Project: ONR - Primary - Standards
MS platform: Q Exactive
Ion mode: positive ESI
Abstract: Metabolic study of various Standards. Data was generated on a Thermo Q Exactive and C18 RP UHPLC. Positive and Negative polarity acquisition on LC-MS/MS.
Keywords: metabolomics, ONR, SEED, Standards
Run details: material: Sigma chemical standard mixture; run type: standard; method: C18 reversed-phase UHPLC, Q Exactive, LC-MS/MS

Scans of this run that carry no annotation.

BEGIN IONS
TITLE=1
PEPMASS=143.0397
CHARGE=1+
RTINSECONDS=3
120.024 100
84.960 53
97.008 21
102.970 8
102.013 7
78.997 6
60.987 3
END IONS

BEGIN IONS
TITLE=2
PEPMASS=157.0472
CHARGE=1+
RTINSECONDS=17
115.964 100
116.962 59
134.972 47
133.975 36
74.938 34
75.936 30
125.003 22
157.047 20
106.992 15
93.946 15
92.948 13
97.008 10
133.965 9
END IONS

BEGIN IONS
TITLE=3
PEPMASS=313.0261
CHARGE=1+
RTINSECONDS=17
177.991 100
206.023 58
180.007 48
62.982 32
313.026 20
156.009 18
134.027 11
117.988 5
88.022 5
146.019 4
194.952 3
END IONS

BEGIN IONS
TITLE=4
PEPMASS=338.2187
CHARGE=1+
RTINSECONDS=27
338.218 100
181.072 59
238.130 43
180.088 42
193.108 8
221.104 6
153.077 6
210.135 4
230.241 4
102.008 4
202.012 4
51.981 3
103.021 3
END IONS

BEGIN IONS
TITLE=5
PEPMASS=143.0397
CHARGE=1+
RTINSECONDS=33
120.024 100
84.960 41
97.008 25
102.013 8
78.997 6
102.970 6
60.987 3
END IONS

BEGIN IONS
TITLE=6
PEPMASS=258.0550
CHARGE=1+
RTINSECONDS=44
212.023 100
140.068 32
194.012 22
230.034 21
120.044 10
141.072 3
END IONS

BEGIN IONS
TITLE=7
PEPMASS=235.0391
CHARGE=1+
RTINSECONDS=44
212.023 100
230.034 24
194.012 18
56.965 4
120.045 3
END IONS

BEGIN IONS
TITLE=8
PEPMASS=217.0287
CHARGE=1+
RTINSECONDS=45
157.026 100
212.024 34
194.944 25
158.029 6
188.921 5
END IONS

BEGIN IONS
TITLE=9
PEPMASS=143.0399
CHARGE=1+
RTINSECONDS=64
120.024 100
84.960 40
97.008 23
102.013 8
102.970 7
78.997 7
60.987 3
END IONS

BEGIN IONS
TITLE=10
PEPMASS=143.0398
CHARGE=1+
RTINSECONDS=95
120.024 100
84.960 44
97.008 22
102.013 8
102.970 7
78.997 5
END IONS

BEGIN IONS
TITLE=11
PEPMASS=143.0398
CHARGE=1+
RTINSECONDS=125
120.024 100
84.960 26
97.008 24
102.013 10
78.997 6
102.970 4
END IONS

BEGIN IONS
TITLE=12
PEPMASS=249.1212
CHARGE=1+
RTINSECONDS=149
249.121 100
226.954 52
203.939 28
185.927 10
208.944 9
82.888 6
54.082 6
60.954 5
END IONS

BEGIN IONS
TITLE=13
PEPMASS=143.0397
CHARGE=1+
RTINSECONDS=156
120.024 100
97.008 25
79.018 17
84.960 16
102.013 8
78.997 6
88.023 5
60.958 4
60.987 3
END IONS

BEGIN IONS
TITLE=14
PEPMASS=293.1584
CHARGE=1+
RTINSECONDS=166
233.126 100
293.158 57
190.120 15
228.913 4
244.978 3
END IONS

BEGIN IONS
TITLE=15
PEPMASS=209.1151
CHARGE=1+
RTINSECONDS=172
84.960 100
209.115 59
125.986 15
143.997 14
102.970 13
149.059 7
186.966 6
85.963 4
145.000 4
END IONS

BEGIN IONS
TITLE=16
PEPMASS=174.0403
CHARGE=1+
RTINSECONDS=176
169.035 100
150.014 45
151.024 35
122.019 32
168.984 29
151.938 11
132.003 10
132.081 8
148.977 8
150.974 7
115.136 6
118.066 5
60.091 4
END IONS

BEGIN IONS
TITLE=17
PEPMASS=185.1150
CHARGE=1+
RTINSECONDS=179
84.960 100
185.115 47
143.997 16
102.970 15
125.986 4
162.008 4
END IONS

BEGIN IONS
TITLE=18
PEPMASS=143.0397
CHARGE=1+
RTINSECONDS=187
120.024 100
97.008 24
84.960 13
79.018 9
102.013 9
78.997 6
88.023 5
60.958 4
70.013 3
END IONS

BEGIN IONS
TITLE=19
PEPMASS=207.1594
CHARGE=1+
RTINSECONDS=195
84.960 100
143.997 23
125.986 15
102.970 14
120.981 3
END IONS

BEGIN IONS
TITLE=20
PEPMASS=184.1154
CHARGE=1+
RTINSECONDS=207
84.960 100
60.958 53
95.016 32
143.997 25
161.100 23
81.070 21
101.984 16
102.970 15
79.021 15
162.008 8
93.037 7
118.967 6
120.981 6
77.006 6
120.964 6
119.995 6
61.011 5
125.986 5
101.950 4
184.113 4
72.937 4
69.974 3
52.898 3
END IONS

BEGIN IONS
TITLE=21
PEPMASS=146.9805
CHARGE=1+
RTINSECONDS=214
123.964 100
124.015 91
122.019 28
130.029 24
123.023 24
64.928 21
97.008 20
105.954 8
120.024 5
64.955 5
128.951 5
142.026 4
101.125 4
68.058 4
END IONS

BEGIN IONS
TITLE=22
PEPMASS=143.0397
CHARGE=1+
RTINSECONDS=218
120.024 100
97.008 23
84.960 11
79.018 10
102.013 8
60.958 7
78.997 6
88.023 4
60.987 3
END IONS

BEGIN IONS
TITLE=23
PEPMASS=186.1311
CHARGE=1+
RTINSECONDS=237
84.960 100
163.115 66
79.021 51
61.011 32
93.037 32
88.022 21
95.016 19
75.026 16
83.086 15
75.915 14
END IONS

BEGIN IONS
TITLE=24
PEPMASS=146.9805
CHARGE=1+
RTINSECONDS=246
123.964 100
124.015 68
122.019 29
64.928 23
123.023 15
105.954 13
97.008 6
142.026 5
64.955 5
130.029 5
120.023 4
146.980 3
END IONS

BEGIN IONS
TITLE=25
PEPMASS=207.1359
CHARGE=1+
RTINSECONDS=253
84.960 100
143.997 23
125.986 17
102.970 14
120.981 4
END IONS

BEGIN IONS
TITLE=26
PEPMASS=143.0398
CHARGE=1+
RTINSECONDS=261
120.024 100
79.018 39
97.008 21
88.023 16
84.960 12
60.958 10
102.013 9
78.997 7
70.013 7
56.965 4
END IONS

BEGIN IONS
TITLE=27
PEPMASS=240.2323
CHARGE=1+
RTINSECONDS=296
240.232 100
181.047 13
183.174 5
159.066 4
181.085 4
213.240 3
161.022 3
74.026 2
61.047 2
60.045 2
END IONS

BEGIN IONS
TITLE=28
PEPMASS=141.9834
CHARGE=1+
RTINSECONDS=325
120.024 100
79.018 71
118.968 69
88.023 28
97.008 22
60.958 19
70.013 17
59.931 12
102.013 10
113.964 8
72.938 7
56.965 7
100.957 7
58.961 6
75.100 6
78.997 6
90.948 6
END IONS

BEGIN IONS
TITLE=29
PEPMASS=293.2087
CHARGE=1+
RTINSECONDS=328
293.208 100
119.040 6
240.006 6
90.905 6
149.815 6
59.961 5
END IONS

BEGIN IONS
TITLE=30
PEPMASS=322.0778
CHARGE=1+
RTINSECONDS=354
299.061 100
300.062 16
283.031 13
281.050 13
END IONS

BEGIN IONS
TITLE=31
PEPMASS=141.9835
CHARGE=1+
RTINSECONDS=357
79.018 100
88.023 43
120.024 36
118.968 29
70.013 21
60.958 13
56.965 9
97.008 9
59.931 5
75.100 4
72.937 4
102.013 4
58.961 3
END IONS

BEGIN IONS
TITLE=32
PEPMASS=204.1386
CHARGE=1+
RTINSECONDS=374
113.964 100
204.138 37
131.975 35
154.990 7
139.982 6
121.958 5
72.937 3
END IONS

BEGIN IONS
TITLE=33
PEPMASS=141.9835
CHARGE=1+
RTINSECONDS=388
79.018 100
118.967 50
88.023 44
70.013 21
120.024 20
60.958 13
56.965 11
59.931 8
97.008 6
72.938 6
END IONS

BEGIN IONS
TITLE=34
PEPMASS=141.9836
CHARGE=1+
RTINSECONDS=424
79.018 100
118.968 52
88.023 31
70.013 16
59.931 11
120.024 11
60.958 9
56.965 8
72.937 6
113.964 5
END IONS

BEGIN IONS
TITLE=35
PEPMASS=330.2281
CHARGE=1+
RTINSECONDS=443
171.014 100
239.113 38
153.004 23
307.212 21
155.019 20
223.119 8
85.085 3
END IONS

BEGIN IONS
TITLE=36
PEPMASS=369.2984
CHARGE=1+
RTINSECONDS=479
369.299 100
219.233 6
81.913 5
END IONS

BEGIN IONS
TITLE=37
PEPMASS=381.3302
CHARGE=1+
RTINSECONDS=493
381.330 100
129.048 20
145.043 16
96.872 5
294.847 5
264.782 5
62.049 4
END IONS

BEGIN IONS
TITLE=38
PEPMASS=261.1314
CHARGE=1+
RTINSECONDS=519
261.132 100
244.154 5
185.082 4
223.071 4
END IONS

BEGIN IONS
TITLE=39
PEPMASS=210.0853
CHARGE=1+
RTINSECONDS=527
128.951 100
146.962 73
151.048 12
117.960 10
169.977 8
119.957 5
152.007 4
88.969 4
135.971 4
151.086 3
END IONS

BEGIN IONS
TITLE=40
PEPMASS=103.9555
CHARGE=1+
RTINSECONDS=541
62.930 100
58.066 23
61.040 9
END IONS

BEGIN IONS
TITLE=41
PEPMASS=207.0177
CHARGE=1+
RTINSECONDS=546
115.964 100
133.975 30
113.964 12
165.114 8
184.002 7
165.992 6
156.991 6
190.097 4
131.974 4
166.098 4
116.972 3
148.087 3
END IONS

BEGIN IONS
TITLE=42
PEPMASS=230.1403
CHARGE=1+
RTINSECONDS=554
230.142 100
189.114 10
223.178 6
194.942 6
END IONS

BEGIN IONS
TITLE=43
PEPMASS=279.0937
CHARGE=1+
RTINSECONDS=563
279.094 100
219.058 34
155.803 8
149.145 6
END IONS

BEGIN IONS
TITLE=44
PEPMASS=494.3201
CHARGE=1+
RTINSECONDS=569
365.168 100
309.105 73
253.043 67
57.071 29
421.229 28
366.171 7
83.057 5
73.042 4
60.045 3
61.008 3
END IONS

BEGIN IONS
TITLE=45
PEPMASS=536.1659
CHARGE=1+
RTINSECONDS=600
299.061 100
167.056 41
91.057 22
149.045 20
300.063 13
344.977 13
281.051 12
73.047 11
415.037 10
239.095 9
359.028 7
225.043 6
283.031 5
223.064 5
END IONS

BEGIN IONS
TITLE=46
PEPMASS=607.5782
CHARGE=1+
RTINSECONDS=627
310.309 100
324.290 80
323.305 33
309.327 17
442.507 10
464.394 9
216.907 9
234.281 8
51.972 6
END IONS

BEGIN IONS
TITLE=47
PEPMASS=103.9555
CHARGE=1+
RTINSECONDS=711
62.929 100
58.066 11
END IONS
